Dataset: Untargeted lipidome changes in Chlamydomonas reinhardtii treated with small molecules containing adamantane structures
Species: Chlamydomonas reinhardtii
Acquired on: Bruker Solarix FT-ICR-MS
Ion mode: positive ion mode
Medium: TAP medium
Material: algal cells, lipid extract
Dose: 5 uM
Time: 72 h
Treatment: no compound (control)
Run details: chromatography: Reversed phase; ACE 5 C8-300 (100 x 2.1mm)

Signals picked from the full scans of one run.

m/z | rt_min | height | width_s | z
244.529 | 25.51 | 1.9e7 | 15 | -
183.159 | 25.51 | 1.3e7 | 3 | -
732.485 | 25.52 | 1.1e8 | 16 | -
244.538 | 25.52 | 2.2e7 | 12 | -
183.147 | 25.53 | 1.8e7 | 8 | -
732.338 | 25.55 | 4.2e7 | 17 | -
183.151 | 25.55 | 3.3e7 | 3 | -
183.158 | 25.55 | 1.3e7 | 5 | -
735.519 | 25.55 | 1.1e7 | 25 | 1
732.279 | 25.55 | 1.0e7 | 16 | -
732.714 | 25.55 | 8.5e6 | 20 | -
366.284 | 25.56 | 4.2e7 | 5 | -
733.364 | 25.56 | 1.6e7 | 4 | -
758.556 | 25.57 | 6.0e7 | 13 | -
183.150 | 25.57 | 3.2e7 | 5 | -
790.553 | 25.58 | 2.4e7 | 17 | 1
758.520 | 25.59 | 7.2e7 | 13 | 1
183.158 | 25.59 | 1.2e7 | 3 | -
244.216 | 25.59 | 8.8e6 | 15 | -
732.631 | 25.60 | 3.3e7 | 3 | -
183.156 | 25.60 | 1.2e7 | 5 | -
733.645 | 25.60 | 1.1e7 | 3 | -
366.301 | 25.61 | 1.2e8 | 5 | -
244.207 | 25.61 | 4.6e7 | 3 | -
366.319 | 25.61 | 2.6e7 | 6 | -
183.152 | 25.61 | 1.9e7 | 7 | -
367.278 | 25.61 | 8.9e6 | 26 | -
366.262 | 25.62 | 1.4e8 | 28 | 1
734.574 | 25.62 | 1.8e7 | 9 | -
860.579 | 25.62 | 8.1e6 | 11 | 1
183.142 | 25.63 | 3.8e7 | 4 | -
244.182 | 25.63 | 3.2e7 | 23 | -
183.147 | 25.63 | 2.8e7 | 7 | -
244.176 | 25.63 | 2.7e7 | 10 | -
183.139 | 25.63 | 1.8e7 | 5 | -
244.198 | 25.65 | 7.9e7 | 6 | -
732.307 | 25.65 | 9.9e6 | 6 | 3
395.305 | 25.65 | 8.5e6 | 3 | -
732.602 | 25.66 | 5.1e7 | 3 | -
366.241 | 25.66 | 1.7e7 | 7 | -
758.465 | 25.67 | 1.8e7 | 17 | 1
791.595 | 25.68 | 2.1e7 | 3 | -
732.542 | 25.70 | 4.1e8 | 4 | -
790.591 | 25.71 | 4.4e7 | 8 | -
732.538 | 25.72 | 3.9e8 | 7 | -
244.188 | 25.76 | 8.3e6 | 5 | -
871.540 | 25.77 | 1.6e7 | 9 | -
733.570 | 25.79 | 3.8e7 | 5 | -
791.592 | 25.88 | 1.5e7 | 4 | -
758.543 | 25.88 | 1.4e7 | 11 | -
871.404 | 25.90 | 9.1e6 | 43 | -
720.544 | 25.92 | 8.7e6 | 19 | 1
871.510 | 26.15 | 1.3e7 | 3 | -
871.465 | 26.15 | 1.1e7 | 18 | 1
708.513 | 26.18 | 2.6e7 | 11 | 1
736.534 | 26.18 | 8.4e6 | 3 | -
708.539 | 26.19 | 3.9e7 | 17 | 1
708.566 | 26.19 | 2.3e7 | 17 | 1
708.465 | 26.22 | 1.8e7 | 17 | 1
354.262 | 26.23 | 9.8e6 | 17 | 2
746.557 | 26.24 | 1.1e7 | 12 | 1
871.543 | 26.24 | 9.6e6 | 8 | -
732.505 | 26.25 | 9.3e6 | 11 | -
812.565 | 26.27 | 1.8e7 | 11 | -
864.675 | 26.27 | 9.7e6 | 8 | 1
864.605 | 26.28 | 9.3e6 | 15 | -
812.615 | 26.29 | 1.9e7 | 14 | 1
746.518 | 26.29 | 8.2e6 | 14 | 1
838.659 | 26.30 | 1.1e7 | 7 | 1
838.595 | 26.30 | 9.9e6 | 11 | 1
813.568 | 26.30 | 9.9e6 | 11 | -
760.480 | 26.31 | 1.8e7 | 12 | 1
795.590 | 26.31 | 1.0e7 | 11 | -
734.555 | 26.32 | 2.9e8 | 6 | -
380.274 | 26.32 | 1.2e7 | 13 | 2
183.646 | 26.33 | 2.5e7 | 3 | -
736.479 | 26.33 | 1.2e7 | 10 | 1
244.865 | 26.34 | 9.4e7 | 3 | -
708.509 | 26.34 | 2.6e7 | 9 | 1
244.847 | 26.34 | 1.8e7 | 7 | -
183.643 | 26.34 | 1.2e7 | 5 | -
244.871 | 26.35 | 8.3e7 | 5 | -
760.533 | 26.35 | 6.3e7 | 7 | 1
244.859 | 26.35 | 4.6e7 | 3 | -
367.257 | 26.35 | 2.7e7 | 3 | -
244.854 | 26.35 | 2.5e7 | 6 | -
792.564 | 26.35 | 2.1e7 | 24 | -
736.589 | 26.35 | 1.7e7 | 7 | -
380.288 | 26.35 | 1.0e7 | 7 | 2
756.500 | 26.35 | 8.5e6 | 10 | 1
367.313 | 26.37 | 1.2e8 | 3 | -
367.294 | 26.37 | 4.9e7 | 11 | -
244.879 | 26.37 | 4.4e7 | 3 | -
244.874 | 26.38 | 1.5e8 | 3 | -
760.572 | 26.38 | 4.8e7 | 10 | -
183.654 | 26.38 | 3.1e7 | 3 | -
871.528 | 26.38 | 9.0e6 | 35 | -
736.531 | 26.39 | 6.2e7 | 6 | -
864.660 | 26.39 | 8.8e6 | 5 | 1
183.655 | 26.41 | 3.5e7 | 3 | -
